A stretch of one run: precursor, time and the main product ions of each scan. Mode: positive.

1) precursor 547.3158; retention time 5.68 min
dominant [over 70%]: m/z 422.234
major [30 to 70%]: m/z 255.144
minor [10 to 30%]: m/z 123.039; 162.109; 423.235; 545.337; 547.311
trace [up to 10%]: m/z 123.079; 137.054; 151.071; 163.112; 179.100; 195.093; 209.073; 211.091; 249.107; 256.144; 267.116; 337.123; 362.215; 425.246; 511.190; 545.250

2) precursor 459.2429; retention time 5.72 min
dominant [over 70%]: m/z 162.109
minor [10 to 30%]: m/z 163.112; 400.169
trace [up to 10%]: m/z 103.036; 298.141

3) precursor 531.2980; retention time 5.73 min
dominant [over 70%]: m/z 531.298
major [30 to 70%]: m/z 85.027; 157.131; 309.200
minor [10 to 30%]: m/z 123.039; 130.049; 310.204
trace [up to 10%]: m/z 81.068; 95.083; 107.084; 109.101; 121.098; 123.079; 130.085; 137.054; 139.001; 139.070; 144.098; 162.018; 162.108; 169.081; 183.060; 189.158; 197.075; 207.172; 209.074; 223.146; 237.106; 255.118; 267.115; 271.112; 286.175; 384.213; 402.252; 529.238; 529.338

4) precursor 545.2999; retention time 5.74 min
dominant [over 70%]: m/z 162.109; 420.220
minor [10 to 30%]: m/z 123.039; 195.097; 197.074; 209.075; 253.128; 421.224; 422.235; 543.332; 545.303
trace [up to 10%]: m/z 109.063; 124.074; 137.055; 138.064; 163.113; 169.081; 179.103; 180.099; 181.077; 221.111; 239.118; 251.119; 253.098; 254.130; 255.146; 267.111; 283.104; 297.164; 323.133; 360.200; 381.175; 383.189; 400.217; 423.235; 483.207

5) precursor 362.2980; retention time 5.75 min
dominant [over 70%]: m/z 270.238; 362.298
major [30 to 70%]: m/z 91.053
trace [up to 10%]: m/z 271.240

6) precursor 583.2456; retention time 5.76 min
dominant [over 70%]: m/z 297.118
major [30 to 70%]: m/z 583.241
minor [10 to 30%]: m/z 123.039; 123.078; 137.053; 181.080; 193.079; 197.074; 209.072; 253.098; 267.116; 279.114; 295.111; 295.146; 298.122; 299.134; 311.143; 507.294
trace [up to 10%]: m/z 139.072; 153.086; 175.022; 195.092; 221.113; 235.123; 253.132; 265.101; 285.124; 293.133; 293.172; 325.158; 337.198; 341.151; 343.122; 353.150; 381.177; 581.278

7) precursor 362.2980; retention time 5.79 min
dominant [over 70%]: m/z 270.236; 362.298
major [30 to 70%]: m/z 91.053
trace [up to 10%]: m/z 93.069; 105.032; 105.069; 109.066; 119.084; 123.082; 125.058; 125.097; 139.071; 157.095; 168.030; 193.082; 223.145; 234.139; 241.100; 243.053; 271.240; 275.146; 360.184

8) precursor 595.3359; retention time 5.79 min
dominant [over 70%]: m/z 180.098
major [30 to 70%]: m/z 303.164
minor [10 to 30%]: m/z 181.101
trace [up to 10%]: m/z 304.168; 345.174; 470.254; 595.335

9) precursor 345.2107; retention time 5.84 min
dominant [over 70%]: m/z 285.192
major [30 to 70%]: m/z 146.058; 284.197
minor [10 to 30%]: m/z 147.052; 184.072; 206.065; 219.073; 286.194; 345.210
trace [up to 10%]: m/z 105.032; 139.006; 148.059; 161.067; 162.054; 163.073; 170.057; 172.037; 185.070; 187.084; 199.082; 201.063; 202.082; 205.057; 216.062; 240.227; 299.209

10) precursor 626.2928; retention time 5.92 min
dominant [over 70%]: m/z 470.255; 623.021
major [30 to 70%]: m/z 345.174; 532.166; 595.336
minor [10 to 30%]: m/z 123.040; 137.054; 197.076; 209.074; 343.160; 344.165; 407.088; 409.085; 425.094; 427.093; 471.261; 533.171; 534.163; 536.163; 540.999; 596.340; 624.026
trace [up to 10%]: m/z 111.079; 166.084; 195.095; 211.090; 223.088; 237.106; 267.115; 285.153; 295.144; 311.135; 323.146; 346.178; 408.089; 535.168

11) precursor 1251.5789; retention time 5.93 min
dominant [over 70%]: m/z 595.339
major [30 to 70%]: m/z 596.339
minor [10 to 30%]: m/z 593.319
trace [up to 10%]: m/z 470.254; 594.327; 597.342; 657.248; 658.253

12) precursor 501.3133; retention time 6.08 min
dominant [over 70%]: m/z 501.314
minor [10 to 30%]: m/z 97.063; 121.099; 123.040; 137.054; 139.070; 175.144; 177.087; 179.065; 181.080; 195.093; 197.074; 223.091; 247.127; 255.117; 265.139; 437.294; 438.300; 499.284
trace [up to 10%]: m/z 99.044; 123.080; 133.098; 137.094; 157.100; 161.130; 169.080; 173.129; 180.098; 193.081; 209.076; 237.109; 239.083; 251.115; 266.142; 295.148; 309.157

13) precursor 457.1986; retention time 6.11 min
dominant [over 70%]: m/z 413.261
major [30 to 70%]: m/z 414.263
minor [10 to 30%]: m/z 123.040; 137.055; 139.073; 149.095; 193.081; 195.099; 209.076; 255.119; 311.149
trace [up to 10%]: m/z 95.085; 97.063; 109.064; 121.060; 123.078; 125.061; 139.006; 147.116; 151.075; 155.104; 157.016; 165.048; 173.079; 173.131; 179.104; 181.079; 197.076; 211.090; 237.105; 249.107; 251.086; 269.134; 431.270; 455.218; 455.272

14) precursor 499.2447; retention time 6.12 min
dominant [over 70%]: m/z 497.172
major [30 to 70%]: m/z 233.075; 381.089
minor [10 to 30%]: m/z 123.041; 159.114; 237.107; 253.100
trace [up to 10%]: m/z 97.064; 109.063; 121.098; 123.079; 137.055; 139.073; 147.114; 161.130; 162.111; 175.148; 177.086; 179.065; 179.105; 181.081; 193.079; 197.077; 221.111; 223.091; 237.147; 251.082; 251.119; 253.139; 267.119; 293.134; 307.143; 309.163; 382.094; 497.269; 499.248

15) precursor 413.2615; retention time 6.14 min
dominant [over 70%]: m/z 413.262
minor [10 to 30%]: m/z 79.052; 81.071; 95.085; 109.101; 119.084; 123.080; 135.079; 147.116; 169.085; 180.102; 199.144; 209.076; 411.245
trace [up to 10%]: m/z 95.053; 97.063; 107.087; 111.044; 111.076; 121.098; 125.007; 133.100; 139.075; 141.092; 143.085; 149.128; 159.115; 161.094; 175.114; 175.149; 177.124; 191.117; 193.046; 193.080; 283.114; 381.308

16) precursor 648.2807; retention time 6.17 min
dominant [over 70%]: m/z 607.255
major [30 to 70%]: m/z 589.241; 608.262; 625.263
minor [10 to 30%]: m/z 97.063; 123.040; 123.079; 197.077; 211.091; 255.115; 311.144; 411.247; 453.329; 609.255
trace [up to 10%]: m/z 124.081; 137.056; 139.072; 153.091; 179.064; 181.082; 191.062; 193.082; 195.095; 261.107; 283.111; 295.149; 325.161; 329.152; 336.181; 341.151; 371.255; 385.185; 590.243; 626.272; 643.272; 645.315

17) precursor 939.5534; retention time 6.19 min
dominant [over 70%]: m/z 551.297
major [30 to 70%]: m/z 552.300
minor [10 to 30%]: m/z 453.331; 553.300
trace [up to 10%]: m/z 471.341

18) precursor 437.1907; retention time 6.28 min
dominant [over 70%]: m/z 437.188
minor [10 to 30%]: m/z 109.064; 121.101; 123.079; 157.015; 189.037; 193.080; 209.079; 219.095; 251.122; 265.103; 267.115; 435.266
trace [up to 10%]: m/z 95.085; 109.097; 123.116; 135.081; 137.093; 149.093; 149.131; 162.111; 165.053; 165.090; 194.096; 195.095; 203.179; 211.138; 223.091; 235.088; 235.132; 245.163; 251.085; 277.143; 309.161; 398.312; 435.196

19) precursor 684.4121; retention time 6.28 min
dominant [over 70%]: m/z 162.111
minor [10 to 30%]: m/z 123.040; 398.228; 684.413
trace [up to 10%]: m/z 97.065; 123.079; 137.056; 163.113; 179.065; 181.081; 195.099; 196.102; 197.075; 209.075; 211.093; 223.092; 237.109; 251.125; 295.112; 295.149; 311.144; 399.235; 437.186; 500.259; 607.249; 625.337; 626.344; 682.397

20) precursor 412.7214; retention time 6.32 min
dominant [over 70%]: m/z 125.005
major [30 to 70%]: m/z 119.085; 180.099; 319.180
minor [10 to 30%]: m/z 81.033; 95.048; 95.086; 105.070; 107.085; 109.100; 123.041; 123.081; 126.008; 133.100; 145.099; 147.115; 157.098; 181.043; 187.150; 195.054; 209.076; 213.161; 220.094; 301.152; 305.162; 328.151; 345.196
trace [up to 10%]: m/z 83.085; 121.102; 138.091; 171.114; 237.113; 327.652; 333.195; 379.294; 397.305

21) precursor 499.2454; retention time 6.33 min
dominant [over 70%]: m/z 437.300
major [30 to 70%]: m/z 175.146; 247.130; 455.310
minor [10 to 30%]: m/z 119.084; 121.100; 159.115; 161.131; 173.131; 189.162; 199.147; 217.157; 219.137; 229.120; 235.168; 265.141; 283.152; 299.197; 419.291; 438.304; 456.315; 465.296
trace [up to 10%]: m/z 95.085; 107.085; 135.115; 145.099; 147.115; 201.126; 205.119; 221.150; 245.151; 253.192; 263.163; 267.210; 391.295; 483.305

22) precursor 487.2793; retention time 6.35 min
dominant [over 70%]: m/z 162.111
minor [10 to 30%]: m/z 428.205
trace [up to 10%]: m/z 163.114; 326.180; 485.317

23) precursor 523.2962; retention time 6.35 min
dominant [over 70%]: m/z 523.298
minor [10 to 30%]: m/z 109.063; 123.081; 137.056; 163.069; 179.066; 209.079; 223.091; 267.118; 461.299; 479.306; 505.290; 521.327
trace [up to 10%]: m/z 101.058; 109.101; 121.100; 123.039; 135.115; 139.009; 157.014; 177.088; 181.081; 195.095; 196.100; 205.118; 255.112; 277.102; 277.135; 279.115; 281.133; 295.115; 295.145; 463.264; 506.294; 521.222; 521.272

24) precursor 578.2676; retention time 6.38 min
dominant [over 70%]: m/z 407.197
minor [10 to 30%]: m/z 337.102; 408.199
trace [up to 10%]: m/z 379.203; 409.197; 533.208

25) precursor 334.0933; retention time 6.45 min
dominant [over 70%]: m/z 149.059
major [30 to 70%]: m/z 105.033
minor [10 to 30%]: m/z 150.062
trace [up to 10%]: m/z 160.990; 179.000; 197.011; 215.021

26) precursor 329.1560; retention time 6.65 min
dominant [over 70%]: m/z 149.059
major [30 to 70%]: m/z 105.033
minor [10 to 30%]: m/z 111.044
trace [up to 10%]: m/z 81.071; 95.085; 107.083; 109.063; 109.100; 121.027; 121.100; 123.081; 125.095; 137.056; 137.094; 139.076; 161.131; 165.050; 175.027; 181.086; 183.064; 197.078; 225.072; 255.119; 310.308

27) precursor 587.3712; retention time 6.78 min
dominant [over 70%]: m/z 587.371
major [30 to 70%]: m/z 365.270
minor [10 to 30%]: m/z 85.030; 123.042; 137.057; 181.082; 197.078; 271.113
trace [up to 10%]: m/z 123.080; 130.049; 130.085; 144.103; 155.073; 165.054; 179.067; 179.105; 193.083; 195.098; 209.078; 211.090; 223.090; 237.108; 253.138; 255.120; 263.235; 267.120; 281.142; 283.118; 307.152; 329.155; 339.137; 342.248; 366.271; 440.285; 458.335; 585.313

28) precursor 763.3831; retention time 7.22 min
dominant [over 70%]: m/z 365.136; 421.232
minor [10 to 30%]: m/z 123.042; 137.059; 197.079; 237.112; 321.143; 366.142; 419.187; 422.236; 423.201; 423.238; 425.216
trace [up to 10%]: m/z 111.081; 123.082; 139.112; 146.981; 163.073; 165.090; 179.104; 181.086; 193.121; 195.101; 207.098; 211.095; 239.088; 253.109; 255.123; 325.163; 329.158; 341.169; 419.277; 420.292; 606.408; 624.422; 761.381

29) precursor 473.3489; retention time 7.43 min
dominant [over 70%]: m/z 473.349
major [30 to 70%]: m/z 471.350
trace [up to 10%]: m/z 135.117; 149.098; 175.150; 177.165; 189.165; 217.160; 235.171; 263.166; 271.210; 317.212; 407.334

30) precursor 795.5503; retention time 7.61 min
dominant [over 70%]: m/z 795.549
trace [up to 10%]: m/z 123.043; 123.083; 133.087; 137.057; 195.100; 197.079; 209.081; 793.467

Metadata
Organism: Homo sapiens
Mass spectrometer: maXis
Run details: method: C18 RP-UHPLC, positive ESI, Bruker maXis Impact HD; material: feces (swab extract); extract: 90% ethanol, resuspended in 50% methanol
Title: feeding study
